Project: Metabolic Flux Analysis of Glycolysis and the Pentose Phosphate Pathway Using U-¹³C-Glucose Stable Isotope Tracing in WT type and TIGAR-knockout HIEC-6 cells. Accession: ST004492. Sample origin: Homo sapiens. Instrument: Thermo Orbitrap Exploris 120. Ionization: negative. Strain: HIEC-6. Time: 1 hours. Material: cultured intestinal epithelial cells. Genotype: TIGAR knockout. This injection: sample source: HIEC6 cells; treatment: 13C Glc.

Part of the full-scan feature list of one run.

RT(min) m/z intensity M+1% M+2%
0.02 119.9472 4.7e5 - -
0.03 92.9280 2.8e5 - -
0.04 159.9398 4.7e5 - -
0.05 168.9893 6.2e5 - -
0.06 117.9287 1.1e6 - -
0.06 165.8373 7.7e5 - -
0.06 168.9893 5.7e5 - -
0.07 136.8917 1.2e6 - -
0.08 160.9357 1.2e6 - -
0.08 118.9269 2.8e5 - -
0.08 163.8403 7.1e5 - -
0.09 165.8373 7.0e5 - -
0.09 117.9287 1.0e6 - -
0.10 168.9893 5.5e5 - -
0.10 146.9660 5.7e5 - -
0.10 135.8948 4.3e5 - -
0.10 190.8592 2.2e5 - -
0.10 132.9002 1.8e5 - -
0.11 168.9893 5.6e5 - -
0.11 154.9474 1.8e5 - -
0.12 117.9287 1.1e6 - -
0.12 165.8373 6.9e5 - -
0.12 114.9341 4.6e5 - -
0.13 136.8917 1.0e6 - -
0.13 118.9269 2.6e5 - -
0.13 114.9493 2.7e5 - -
0.14 117.9287 1.0e6 - -
0.14 163.8403 7.6e5 - -
0.14 94.9250 2.2e5 - -
0.15 165.8373 6.9e5 - -
0.15 92.9280 3.5e5 - -
0.15 119.9470 4.8e5 - -
0.16 191.9838 2.4e5 - -
0.16 136.8917 1.1e6 - -
0.16 163.8403 6.4e5 - -
0.16 146.9660 5.4e5 - -
0.17 194.9058 1.5e6 - -
0.17 234.9758 1.1e6 - -
0.18 118.9269 2.7e5 - -
0.18 167.8348 1.9e5 - -
0.19 168.9894 6.2e5 - -
0.19 135.8948 3.8e5 - -
0.20 160.9357 1.2e6 - -
0.20 114.9493 2.5e5 - -
0.21 165.8373 6.6e5 - -
0.22 163.8403 6.7e5 - -
0.22 136.8917 1.0e6 - -
0.22 114.9341 5.1e5 - -
0.23 119.9470 5.0e5 - -
0.24 117.9287 1.0e6 - -
0.25 163.8403 7.4e5 - -
0.25 165.8373 7.2e5 - -
0.26 94.9251 2.1e5 - -
0.26 136.8917 1.0e6 - -
0.26 118.9269 2.4e5 - -
0.27 158.9394 1.3e6 - -
0.29 117.9287 9.6e5 - -
0.29 154.9474 1.9e5 - -
0.29 163.8403 6.8e5 - -
0.30 146.9660 5.6e5 - -
0.31 117.9287 9.6e5 - -
0.31 167.8346 2.3e5 - -
0.33 114.9493 3.2e5 - -
0.34 159.9392 6.9e5 - -
0.34 142.9250 4.4e5 - -
0.34 489.2776 6.7e5 32 -
0.34 433.1405 4.1e5 22 -
0.34 555.2857 2.6e5 39 -
0.34 865.5024 1.5e6 51 -
0.34 388.1554 9.8e5 34 -
0.34 860.5349 6.6e5 53 12
0.34 118.9269 4.0e5 - -
0.34 343.1702 3.9e5 24 -
0.34 848.5345 3.6e5 55 -
0.34 567.2856 2.7e5 52 -
0.34 165.0409 2.5e5 - -
0.34 573.2080 2.2e5 - -
0.34 443.2474 2.2e5 28 -
0.35 234.9758 1.5e6 - -
0.35 194.9058 1.4e6 - -
0.35 135.8948 7.1e5 - -
0.35 410.2216 6.7e5 26 35
0.35 434.2660 5.3e5 27 -
0.35 114.9493 3.8e5 - -
0.35 91.0221 3.8e5 - -
0.35 191.9838 3.0e5 - -
0.35 149.0096 2.3e5 - -
0.35 161.9136 2.2e5 - -
0.35 817.5028 2.0e5 49 -
0.35 375.2422 1.8e5 - -
0.35 465.3044 1.7e5 - -
0.35 117.9287 1.6e6 - -
0.35 457.2263 1.5e6 29 16
0.35 165.8374 1.4e6 - -
0.35 455.1913 8.8e5 25 -
0.35 819.5182 5.8e5 54 18
0.35 483.2225 4.7e5 - -
0.35 301.1661 4.2e5 - -
0.35 144.8664 4.2e5 - -
0.35 167.8344 4.2e5 - -
0.35 297.0471 3.4e5 - -
0.35 841.5021 3.4e5 52 -
0.35 250.1449 3.2e5 - -
0.35 190.8593 2.8e5 - -
0.35 205.1598 2.6e5 22 -
0.35 277.1661 2.4e5 - -
0.35 843.5176 2.3e5 - -
0.35 839.4865 2.2e5 - -
0.35 192.8563 1.8e5 - -
0.36 163.8403 1.4e6 - -
0.36 311.2956 7.4e5 - -
0.36 114.9341 7.3e5 - -
0.36 132.9002 3.9e5 - -
0.36 146.8634 3.1e5 - -
0.36 321.2106 2.9e5 - -
0.36 355.2642 2.6e5 - -
0.36 449.1734 2.1e5 - -
0.36 454.1950 2.1e5 - -
0.36 427.2006 1.9e5 - -
0.36 295.2643 5.8e5 23 -
0.36 613.5411 4.0e5 47 -
0.36 413.1968 2.7e5 - -
0.36 465.2891 2.3e5 - -
0.36 697.4683 2.2e5 55 -
0.36 341.2227 2.0e5 - -
0.36 447.2704 1.9e5 - -
0.37 293.1797 1.6e6 22 -
0.37 239.0597 1.2e6 - -
0.37 309.2799 1.1e6 - -
0.37 224.0279 1.1e6 - -
0.37 658.5166 1.0e6 40 -
0.37 630.4851 1.0e6 44 -
0.37 307.2643 7.6e5 23 -
0.37 297.2799 4.4e5 - -
0.37 331.2642 4.2e5 - -
0.37 656.5010 3.7e5 41 -
0.37 99.9258 3.4e5 - -
0.37 373.0452 3.4e5 - -
0.37 460.2238 3.2e5 - -
0.37 312.2990 2.8e5 - -
0.37 850.5969 2.6e5 - -
0.37 383.1896 2.5e5 - -
0.37 589.5179 2.4e5 - -
0.37 404.1504 2.2e5 - -
0.37 852.6120 2.1e5 71 -
0.37 333.2800 2.0e5 - -
0.37 279.1636 1.7e6 13 -
0.37 363.2516 1.4e6 19 -
0.37 341.2696 6.4e5 - -
0.37 561.4864 6.4e5 - -
0.37 211.1340 5.2e5 - -
0.37 890.5910 4.3e5 58 -
0.37 395.2439 3.7e5 - -
0.37 585.5099 3.6e5 - -
0.37 669.4373 3.4e5 - -
0.37 397.2264 2.9e5 - -
0.37 240.0592 2.2e5 - -
0.37 299.3090 2.1e5 - -
0.37 385.2363 1.8e5 - -
0.37 441.2528 1.7e5 - -
0.37 353.3060 1.7e5 - -
0.37 831.5947 1.7e5 - -
0.37 340.2101 1.7e5 - -
0.37 167.1441 1.7e5 - -
0.38 866.5918 1.5e6 55 -
0.38 155.0269 1.3e6 - -
0.38 864.5759 1.0e6 55 -
0.38 840.5764 9.8e5 63 -
0.38 353.2004 5.6e5 - -
0.38 289.0871 3.9e5 - -
0.38 450.3588 3.3e5 - -
0.38 116.0255 2.2e5 - -
0.38 393.1715 2.1e5 - -
0.38 461.2941 2.0e5 - -
0.38 295.2957 1.9e5 - -
0.38 284.2464 1.8e5 - -
0.38 381.2408 1.8e5 - -
0.38 351.2517 1.7e5 - -
0.38 842.5918 9.0e5 62 -
0.38 309.1744 8.8e5 - -
0.38 814.5604 7.3e5 44 -
0.38 157.0240 5.0e5 - -
0.38 892.6071 4.6e5 72 -
0.38 353.2099 4.4e5 - -
0.38 559.4707 3.8e5 - -
0.38 203.0822 3.6e5 - -
0.38 171.1027 3.0e5 - -
0.38 409.2359 2.3e5 - -
0.38 313.1917 2.1e5 - -
0.38 199.1340 2.1e5 - -
0.38 209.1184 2.0e5 - -
0.38 271.2868 1.9e5 - -
0.38 187.0976 1.7e5 - -
0.39 299.2017 1.0e6 27 -
0.39 788.5446 9.4e5 - -
0.39 201.0710 8.3e5 25 18
0.39 838.5603 7.1e5 50 -
0.39 533.4551 7.0e5 43 -
0.39 225.0252 6.4e5 - -
0.39 90.0098 6.3e5 - -
0.39 794.5331 4.4e5 - -
0.39 802.5598 3.3e5 51 -
0.39 166.0510 3.3e5 - -
0.39 812.5445 3.0e5 47 -
0.39 562.4898 2.9e5 - -
0.39 862.5597 2.1e5 - -
0.39 411.2391 2.0e5 - -
0.39 606.8066 1.8e5 - -
0.39 799.5606 1.8e5 - -
0.39 422.3277 1.8e5 - -
0.39 203.0866 1.7e6 - -
0.39 249.1496 1.2e6 24 -
0.39 91.0302 1.0e6 - -
0.39 184.9843 8.5e5 - -
0.39 722.5340 5.8e5 - -
0.39 277.2173 4.7e5 - -
0.39 431.1948 4.6e5 - -
0.39 200.0120 4.3e5 - -
0.39 768.5182 3.9e5 - -
0.39 298.1296 3.3e5 - -
0.39 796.5492 2.9e5 79 -
0.39 240.2050 2.8e5 - -
0.39 335.2206 2.6e5 - -
0.39 748.5494 2.6e5 - -
0.39 720.4973 2.5e5 - -
0.39 836.5442 2.3e5 - -
0.39 776.5442 2.3e5 - -
0.39 697.3917 2.3e5 - -
0.39 770.5343 1.1e6 51 31
0.39 370.2784 8.6e5 33 -
0.39 356.2628 7.9e5 - -
0.39 748.5283 6.3e5 60 -
0.39 788.5233 5.9e5 39 -
0.39 123.0192 5.7e5 - -
0.39 193.0870 3.4e5 - -
0.39 774.5452 3.1e5 - -
0.39 824.5808 3.0e5 - -
0.39 355.1581 3.0e5 - -
0.39 805.5795 3.0e5 - -
0.39 869.6092 2.8e5 51 -
0.39 323.2204 2.3e5 - -
0.39 767.5422 2.1e5 - -
0.39 120.0316 2.0e5 - -
0.39 514.1960 1.9e5 - -
0.39 155.0714 1.8e5 - -
0.39 294.1789 1.8e5 - -
0.40 251.2017 1.4e6 17 -
0.40 165.0409 9.1e5 - -
0.40 152.0353 6.3e5 - -
0.40 746.5131 5.5e5 71 -
0.40 149.0608 5.1e5 - -
0.40 277.1445 4.3e5 - -
0.40 722.5129 3.8e5 45 -
0.40 762.5075 3.4e5 49 -
0.40 149.0096 3.3e5 - -
0.40 419.2391 3.3e5 - -
0.40 218.9862 3.0e5 - -
0.40 786.5291 2.7e5 - -
0.40 388.2528 2.4e5 - -
0.40 183.1026 1.9e5 - -
0.40 239.2017 1.7e6 - -
0.40 237.1860 1.5e6 16 -
0.40 365.1394 1.1e6 25 -
0.40 275.1687 1.0e6 - -
0.40 342.2471 1.0e6 24 -
0.40 666.4505 7.8e5 51 -
0.40 309.2047 7.6e5 20 -
0.40 299.0264 7.5e5 - -
0.40 354.2472 7.2e5 - -
0.40 690.4503 6.0e5 35 -
0.40 789.5481 5.2e5 - -
0.40 762.5289 5.2e5 59 -
0.40 432.1924 4.3e5 - -
0.40 73.0295 4.1e5 - -
0.40 158.0612 3.6e5 - -
0.40 556.2679 3.5e5 53 -
0.40 830.5914 3.5e5 - -
0.40 323.1686 2.4e5 - -
0.40 742.5391 2.2e5 - -
0.40 295.1892 2.0e5 - -
0.40 238.0720 1.7e5 - -
0.41 299.2592 9.5e5 18 -
0.41 249.1861 6.4e5 - -
0.41 764.5231 5.8e5 41 -
0.41 764.5445 5.0e5 58 58
0.41 804.5763 4.8e5 - -
0.41 357.1495 3.9e5 - -
0.41 283.1105 3.4e5 - -
0.41 769.5210 2.6e5 - -
0.41 723.5372 2.3e5 - -
0.41 481.1634 2.2e5 - -
0.41 283.1374 1.9e5 - -
0.41 445.1867 1.9e5 - -
0.41 176.0717 3.0e5 - -
0.41 734.4613 2.2e5 - -
0.41 309.1531 2.1e5 - -
0.41 721.5216 1.7e5 - -
0.42 185.1546 7.5e5 - -
0.42 328.2313 7.3e5 22 -
0.42 708.4457 3.2e5 - -
0.42 150.0019 2.8e5 - -
0.42 580.2680 1.9e5 - -
0.42 169.0870 1.9e5 - -
0.42 195.1390 1.4e6 13 -
0.42 135.0452 1.4e6 - -
0.42 223.1704 1.2e6 - -
0.42 239.1289 8.5e5 13 -
0.42 295.2280 4.1e5 - -
0.42 144.0455 2.8e5 - -
0.42 285.2436 2.0e5 - -
0.42 720.5180 1.9e5 - -
0.43 269.2122 1.6e6 16 -
0.43 281.1734 6.6e5 - -
0.43 248.9733 5.1e5 - -
0.43 197.0204 4.0e5 - -
0.43 151.0401 3.6e5 - -
0.43 255.1967 3.3e5 - -
0.43 168.9893 9.2e5 - -
0.43 207.1390 4.3e5 - -
0.43 277.1809 1.9e5 - -
0.43 138.0197 1.7e6 9 -
0.43 121.0295 1.5e6 5 -
0.44 117.9287 1.1e6 - -
0.44 235.1703 4.5e5 - -
0.44 94.0047 3.6e5 - -
0.44 311.2229 2.1e5 - -
0.44 761.5817 6.9e5 - -
0.44 267.1577 5.5e5 17 -
0.44 225.0720 4.3e5 - -
0.45 271.2279 1.2e6 17 -
0.45 369.0564 3.3e5 - -
0.45 233.1547 2.8e5 - -
0.45 172.1423 4.7e5 - -
0.45 277.1447 3.9e5 20 -
0.45 608.3571 2.8e5 38 -
0.45 219.1390 1.9e5 - -
0.45 372.1847 1.8e5 - -
0.46 630.3413 6.8e5 35 -
0.46 759.5657 4.8e5 48 -
0.46 241.1809 3.8e5 - -
0.46 733.5502 3.7e5 42 -
0.46 84.9906 3.7e5 - -
0.46 654.3412 2.2e5 - -
0.46 163.8403 6.0e5 - -
0.46 165.8373 5.6e5 - -
0.46 762.5850 3.3e5 28 -
0.46 230.9969 1.9e5 - -
0.46 239.1653 1.7e5 - -
0.47 251.1653 4.6e5 19 -
0.47 253.1421 3.5e5 - -
0.47 241.0731 3.3e5 18 -
0.47 353.0489 2.7e5 25 -
0.47 313.2385 1.7e5 - -
0.47 273.1272 4.3e5 33 -
0.47 582.3418 2.3e5 38 -
0.47 201.0227 1.8e5 - -
0.48 227.1653 4.9e5 - -
0.48 236.0963 2.1e5 - -
0.48 162.9824 1.4e6 - -
0.48 141.0169 9.9e5 - -
0.48 93.0094 9.2e5 - -
0.48 144.8664 1.8e5 - -
0.48 221.1547 5.8e5 19 -
0.48 205.1234 2.9e5 - -
0.48 209.0676 2.6e5 - -
0.49 236.1054 8.9e5 14 -
0.49 556.3048 2.6e5 42 -
0.49 309.1703 2.5e5 - -
0.49 167.8344 1.8e5 - -
0.49 136.8917 1.3e6 - -
0.49 117.9287 1.1e6 10 -
0.49 194.9059 1.0e6 - -
0.49 225.0076 6.5e5 - -
0.50 554.2893 1.7e6 31 4
0.50 239.1263 6.6e5 - -
0.50 127.0505 6.1e5 - -
0.50 170.0563 2.5e5 - -
0.50 98.9491 2.4e5 - -
0.50 506.2889 6.6e5 30 -
0.51 117.9287 1.1e6 - -
0.51 834.5293 3.3e5 - -
0.51 628.1985 2.9e5 - -
0.51 99.0088 2.4e5 - -
0.51 530.2897 2.0e5 - -
0.51 414.2133 7.7e5 - -
0.51 167.0201 1.8e5 - -
0.52 213.1496 9.2e5 15 -
0.52 610.2763 3.0e5 29 -
0.52 172.0404 2.1e5 - -
0.53 529.2767 1.8e6 17 -
0.53 117.9287 1.1e6 - -
0.53 883.5342 9.1e5 - -
0.53 181.1234 6.3e5 - -
0.53 191.1077 6.0e5 13 -
0.53 269.1395 4.4e5 20 -
0.53 835.5329 1.8e5 - -
0.53 885.5500 8.4e5 58 -
0.53 147.0816 3.0e5 - -
0.53 270.2075 2.2e5 - -
0.53 219.0663 2.1e5 - -
